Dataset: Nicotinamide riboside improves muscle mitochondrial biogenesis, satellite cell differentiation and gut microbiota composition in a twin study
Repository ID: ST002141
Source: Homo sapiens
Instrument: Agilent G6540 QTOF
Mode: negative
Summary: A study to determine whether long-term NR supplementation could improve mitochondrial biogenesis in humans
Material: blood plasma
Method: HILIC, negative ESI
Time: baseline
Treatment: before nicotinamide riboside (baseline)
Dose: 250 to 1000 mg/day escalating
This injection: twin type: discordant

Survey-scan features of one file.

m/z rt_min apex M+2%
475.000 11.22 1.5e3 -
444.992 11.22 1.3e3 -
512.999 11.22 1.3e3 -
228.992 11.23 1.4e3 -
318.986 11.24 1.6e3 -
378.994 11.24 1.2e3 -
368.991 11.25 1.5e3 -
392.992 11.25 1.4e3 -
354.990 11.25 1.3e3 -
294.987 11.26 1.6e3 -
300.994 11.26 1.3e3 -
400.992 11.26 1.2e3 -
230.988 11.26 1.2e3 -
442.994 11.27 1.3e3 -
480.998 11.29 1.4e3 -
320.999 11.29 1.2e3 -
376.991 11.30 1.7e3 -
424.993 11.30 1.3e3 -
458.994 11.31 1.3e3 -
657.000 11.31 1.2e3 -
515.000 11.32 1.3e3 -
508.994 11.33 1.3e3 -
426.991 11.34 1.4e3 -
346.994 11.34 1.3e3 -
685.005 11.36 1.3e3 -
487.003 11.37 1.3e3 -
605.000 11.38 1.2e3 -
546.998 11.40 1.3e3 -
334.992 11.41 1.2e3 -
368.990 11.42 1.5e3 -
516.998 11.42 1.4e3 -
316.989 11.42 1.3e3 -
348.993 11.42 1.2e3 -
649.001 11.43 1.3e3 -
336.991 11.44 1.3e3 -
392.998 11.45 1.3e3 -
572.998 11.46 1.4e3 -
584.998 11.46 1.4e3 -
394.993 11.46 1.2e3 -
472.998 11.50 1.7e3 -
350.992 11.50 1.7e3 -
569.000 11.51 1.2e3 -
376.987 11.53 1.5e3 -
396.994 11.53 1.4e3 -
699.003 11.53 1.3e3 -
274.993 11.55 1.3e3 -
454.998 11.56 1.5e3 -
537.000 11.56 1.2e3 -
294.986 11.57 1.9e3 -
588.998 11.58 1.2e3 -
498.998 11.59 1.4e3 -
456.991 11.61 1.4e3 -
505.000 11.62 1.4e3 -
653.001 11.62 1.2e3 -
579.000 11.63 1.6e3 -
372.998 11.63 1.3e3 -
538.998 11.63 1.3e3 -
322.993 11.63 1.2e3 -
384.990 11.64 1.2e3 -
318.990 11.65 1.5e3 -
554.998 11.65 1.3e3 -
366.989 11.65 1.2e3 -
400.991 11.67 1.2e3 -
615.000 11.68 1.2e3 -
314.991 11.69 1.7e3 -
344.988 11.69 1.4e3 -
524.998 11.70 1.3e3 -
526.994 11.71 1.3e3 -
396.990 11.72 1.2e3 -
354.991 11.74 1.3e3 -
733.003 11.74 1.3e3 -
675.002 11.74 1.2e3 -
426.989 11.75 1.2e3 -
424.993 11.76 1.3e3 -
244.988 11.77 1.6e3 -
394.991 11.77 1.4e3 -
622.998 11.77 1.2e3 -
456.993 11.78 1.3e3 -
544.998 11.78 1.3e3 -
404.998 11.78 1.2e3 -
294.986 11.79 1.9e3 -
320.998 11.80 1.2e3 -
472.994 11.81 1.3e3 -
452.998 11.81 1.3e3 -
576.998 11.81 1.3e3 -
517.004 11.81 1.3e3 -
442.998 11.82 1.2e3 -
350.992 11.83 1.6e3 -
259.002 11.83 1.2e3 -
334.993 11.85 1.3e3 -
376.990 11.87 1.5e3 -
338.993 11.88 1.4e3 -
561.004 11.89 1.2e3 -
671.001 11.91 1.3e3 -
634.998 11.92 1.3e3 -
342.990 11.93 1.3e3 -
334.993 11.94 1.6e3 -
318.987 11.96 1.5e3 -
403.001 11.96 1.4e3 -
581.001 11.96 1.3e3 -
